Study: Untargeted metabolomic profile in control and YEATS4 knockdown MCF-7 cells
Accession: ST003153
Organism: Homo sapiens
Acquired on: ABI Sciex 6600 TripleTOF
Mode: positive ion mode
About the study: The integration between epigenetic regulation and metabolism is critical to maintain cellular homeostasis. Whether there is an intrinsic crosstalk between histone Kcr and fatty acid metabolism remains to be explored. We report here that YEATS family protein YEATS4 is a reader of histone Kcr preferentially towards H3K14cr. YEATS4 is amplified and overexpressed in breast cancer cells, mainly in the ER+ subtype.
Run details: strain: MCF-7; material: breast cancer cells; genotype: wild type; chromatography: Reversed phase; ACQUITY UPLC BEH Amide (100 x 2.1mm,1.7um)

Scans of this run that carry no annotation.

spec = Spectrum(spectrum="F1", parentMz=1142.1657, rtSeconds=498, peakList=[(215.8141,25),(216.8042,25),(246.7312,25),(249.1921,25),(254.2984,25),(261.0275,25),(361.1835,50),(671.3712,50),(721.0984,50),(820.9379,50),(831.4365,50),(1094.1884,50),(1117.2690,50),(1142.1527,100)])

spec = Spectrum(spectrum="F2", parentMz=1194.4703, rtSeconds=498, peakList=[(93.0309,12),(126.0566,12),(222.1004,25),(325.1211,18),(384.1601,25),(487.1911,18),(546.2319,34),(649.2562,18),(870.3255,18),(1014.4097,35),(1032.3931,47),(1141.9437,18),(1176.4802,40),(1194.4707,100)])

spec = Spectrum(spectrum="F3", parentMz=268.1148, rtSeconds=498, peakList=[(46.0605,6),(55.0207,6),(59.0500,12),(96.0699,6),(121.9548,6),(134.8597,6),(136.0685,100),(164.1125,5),(192.2174,6),(196.9773,18),(222.1191,6),(223.9830,66),(251.0100,12),(251.9951,12)])

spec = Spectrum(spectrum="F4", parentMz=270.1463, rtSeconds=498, peakList=[(70.0606,50),(83.9077,50),(94.0461,50),(107.0870,100),(110.0700,50),(113.0147,50),(136.0685,100),(137.1032,50),(178.0562,50),(179.1229,50),(192.1102,50),(207.1894,50),(208.1088,50),(210.1248,50)])

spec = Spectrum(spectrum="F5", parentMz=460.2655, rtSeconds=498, peakList=[(70.0689,100),(86.0987,100),(129.1074,100),(166.7933,100),(175.1632,100),(264.2044,100),(265.0137,100),(286.0898,100),(300.1671,100),(308.7742,100),(311.1545,100),(313.7430,100),(418.9746,100),(421.5012,100)])

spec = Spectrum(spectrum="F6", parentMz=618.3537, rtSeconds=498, peakList=[(43.0184,50),(44.0495,50),(70.0677,50),(86.1026,100),(87.0965,50),(102.0844,50),(104.0332,50),(114.0554,100),(120.9342,50),(129.1026,50),(130.0913,50),(199.0816,50),(206.0561,50),(569.2811,100)])

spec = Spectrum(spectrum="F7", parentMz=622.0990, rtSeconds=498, peakList=[(60.0456,50),(84.0455,75),(102.0574,75),(103.0608,50),(106.0512,75),(129.1058,100),(130.0529,75),(161.0572,25),(184.0924,25),(195.0824,25),(203.0612,25),(479.8452,50),(508.0121,50),(585.2860,50)])

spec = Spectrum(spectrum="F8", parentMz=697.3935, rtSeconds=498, peakList=[(60.0456,100),(84.0442,50),(87.0402,50),(129.1042,50),(130.0705,50),(130.9182,50),(148.0610,50),(208.1838,50),(221.0522,50),(244.0826,50),(252.1133,50),(299.6973,50),(348.9281,50),(356.8269,50)])

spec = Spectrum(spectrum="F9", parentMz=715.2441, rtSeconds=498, peakList=[(70.0701,50),(102.0546,50),(129.1106,50),(159.1013,50),(177.0412,100),(209.8397,50),(313.1981,50),(324.6978,50),(335.0839,50),(360.1343,50),(383.9175,50),(401.3151,50),(475.2447,50),(713.0932,100)])

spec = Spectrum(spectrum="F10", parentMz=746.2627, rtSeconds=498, peakList=[(70.0677,33),(101.1310,33),(129.0691,33),(136.0800,33),(154.0963,33),(211.9152,33),(224.0650,33),(246.1442,33),(247.8825,33),(266.1520,33),(294.9574,33),(296.0905,33),(606.0470,100),(655.7679,100)])

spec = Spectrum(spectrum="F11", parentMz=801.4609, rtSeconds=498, peakList=[(54.9873,50),(72.0759,50),(86.0948,50),(184.0810,50),(220.1421,100),(240.1377,50),(245.0958,50),(322.1048,50),(366.1493,100),(394.2853,50),(503.1394,50),(527.7311,50),(529.0492,50),(529.2238,50)])

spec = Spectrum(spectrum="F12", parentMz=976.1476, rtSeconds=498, peakList=[(47.9801,50),(57.0351,50),(94.0039,50),(184.0829,100),(185.7876,50),(190.8287,50),(204.0898,50),(206.8456,50),(317.9264,50),(402.7523,50),(458.1374,50),(463.8342,50),(492.5970,50),(568.9659,50)])

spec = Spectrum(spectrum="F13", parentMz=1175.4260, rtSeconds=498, peakList=[(101.9751,1),(157.0869,1),(170.9627,1),(177.9586,1),(197.8224,1),(201.8793,1),(221.1713,1),(240.1181,1),(266.7002,1),(975.9418,1),(976.3370,2),(1140.5994,1),(1171.7457,2),(1175.4192,100)])

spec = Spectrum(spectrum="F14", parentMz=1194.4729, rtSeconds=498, peakList=[(204.0918,13),(222.1066,18),(325.1310,9),(366.1655,9),(384.1654,18),(528.2188,9),(546.2184,13),(618.2166,9),(690.2773,9),(1014.4001,18),(1032.4196,29),(1175.4192,100),(1176.4746,18),(1194.4602,42)])

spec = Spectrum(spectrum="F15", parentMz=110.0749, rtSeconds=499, peakList=[(40.0374,10),(41.0351,10),(42.0405,12),(44.9240,10),(48.0307,10),(56.0512,100),(65.0325,12),(66.0382,74),(81.0488,47),(82.0552,77),(83.0602,94),(93.0484,62),(94.0407,12),(102.9139,12)])

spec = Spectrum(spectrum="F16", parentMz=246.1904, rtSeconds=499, peakList=[(55.0561,2),(56.0544,7),(57.0680,2),(60.0587,2),(67.0551,7),(70.0618,2),(74.0241,2),(80.0499,2),(82.0692,2),(84.0816,100),(85.0651,2),(100.0808,2),(112.1141,4),(130.0977,4)])

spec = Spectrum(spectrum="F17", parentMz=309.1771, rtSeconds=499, peakList=[(59.9966,14),(76.0241,49),(77.0248,28),(81.0400,14),(84.0455,100),(85.0392,14),(97.0352,14),(128.0747,21),(130.0529,74),(131.0565,21),(162.0307,21),(163.0323,21),(208.0662,35),(225.1328,35)])

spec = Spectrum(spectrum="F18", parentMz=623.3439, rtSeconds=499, peakList=[(60.0249,33),(74.0459,33),(76.0228,33),(77.0223,67),(84.0481,67),(86.8698,33),(102.0588,67),(104.8994,33),(106.0555,100),(129.1090,33),(130.0497,33),(133.9994,33),(139.9665,33),(140.9692,33)])

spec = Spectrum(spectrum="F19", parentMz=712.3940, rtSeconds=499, peakList=[(60.0488,50),(61.0110,50),(70.0759,50),(72.0830,100),(86.1000,50),(101.0730,50),(106.0555,100),(129.1090,50),(160.1009,50),(217.0876,100),(218.0681,50),(541.5250,100),(664.8032,100),(674.7141,100)])

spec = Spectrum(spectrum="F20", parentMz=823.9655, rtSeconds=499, peakList=[(159.8325,25),(179.0044,25),(198.9586,25),(212.8122,25),(217.0524,25),(273.0886,25),(298.1180,25),(334.4128,25),(336.7839,25),(393.0612,25),(659.1733,50),(659.3717,50),(740.2131,50),(823.9681,100)])

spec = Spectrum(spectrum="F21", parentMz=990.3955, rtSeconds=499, peakList=[(61.9034,25),(157.0534,25),(163.0735,25),(182.8475,25),(190.0278,25),(325.1209,100),(487.1908,100),(649.2379,50),(811.3177,75),(823.8028,100),(823.9681,75),(824.1335,75),(824.3151,50),(824.4523,50)])

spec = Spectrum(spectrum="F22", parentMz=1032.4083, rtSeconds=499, peakList=[(44.9438,50),(222.1108,100),(366.1466,100),(371.9702,100),(384.1709,100),(528.2090,100),(823.7906,100),(823.9641,100),(824.1215,100),(842.8743,100),(870.3499,100),(990.3468,100),(990.5989,100),(1014.3688,100)])

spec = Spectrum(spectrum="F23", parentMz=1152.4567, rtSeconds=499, peakList=[(48.0054,25),(190.8967,25),(217.1746,25),(235.8925,25),(282.1008,25),(286.3133,25),(325.1310,50),(337.8939,50),(449.9562,25),(487.1970,50),(649.2379,100),(811.3057,75),(973.3357,75),(1032.4421,50)])

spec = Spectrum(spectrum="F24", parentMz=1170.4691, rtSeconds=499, peakList=[(85.0288,5),(127.0398,5),(145.0548,5),(325.1259,55),(487.1815,100),(505.2032,5),(649.2451,73),(667.2550,7),(811.3018,70),(829.3018,25),(973.3752,59),(991.3864,13),(1135.4412,22),(1153.4409,21)])

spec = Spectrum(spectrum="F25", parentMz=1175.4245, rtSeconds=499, peakList=[(45.0324,1),(190.2351,1),(325.1209,2),(427.5036,1),(440.0544,1),(487.1908,5),(504.3664,1),(649.2415,3),(811.2977,6),(829.2977,2),(973.3620,5),(974.6559,2),(1135.4270,3),(1175.4192,100)])

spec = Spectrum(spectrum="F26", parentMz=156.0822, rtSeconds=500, peakList=[(56.0502,10),(66.0349,2),(68.0509,4),(81.0464,9),(82.0540,19),(83.0628,64),(93.0472,38),(95.0630,9),(110.0745,100)])

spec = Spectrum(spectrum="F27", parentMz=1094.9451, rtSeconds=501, peakList=[(56.0513,4),(60.0871,6),(67.0587,4),(70.0655,9),(84.0817,74),(85.0652,4),(116.0757,6),(130.0916,4),(145.0906,4),(213.1305,100),(214.1329,7),(1072.1179,6),(1072.3389,6),(1094.9613,30)])

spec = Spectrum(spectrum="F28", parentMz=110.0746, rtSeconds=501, peakList=[(40.9911,3),(42.0342,13),(43.0443,7),(49.0580,3),(54.0350,13),(56.0514,100),(66.0339,24),(67.0416,7),(69.0482,7),(81.0466,32),(82.0555,42),(83.0618,87),(93.0474,55),(110.0763,10)])

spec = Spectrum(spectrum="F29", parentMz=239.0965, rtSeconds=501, peakList=[(53.0468,11),(54.0360,11),(55.0417,11),(56.0504,22),(56.9621,11),(59.0481,11),(64.0010,11),(81.0466,11),(83.0707,11),(84.0819,22),(88.0279,11),(98.9778,100),(183.0819,22),(221.1721,22)])

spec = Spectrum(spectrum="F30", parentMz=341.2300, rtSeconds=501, peakList=[(46.0655,62),(67.0795,31),(70.0691,31),(86.0977,47),(87.0969,31),(98.9875,47),(109.0304,47),(112.0550,31),(127.0434,47),(147.1174,47),(244.1779,62),(262.9573,62),(263.9633,100),(281.9720,47)])
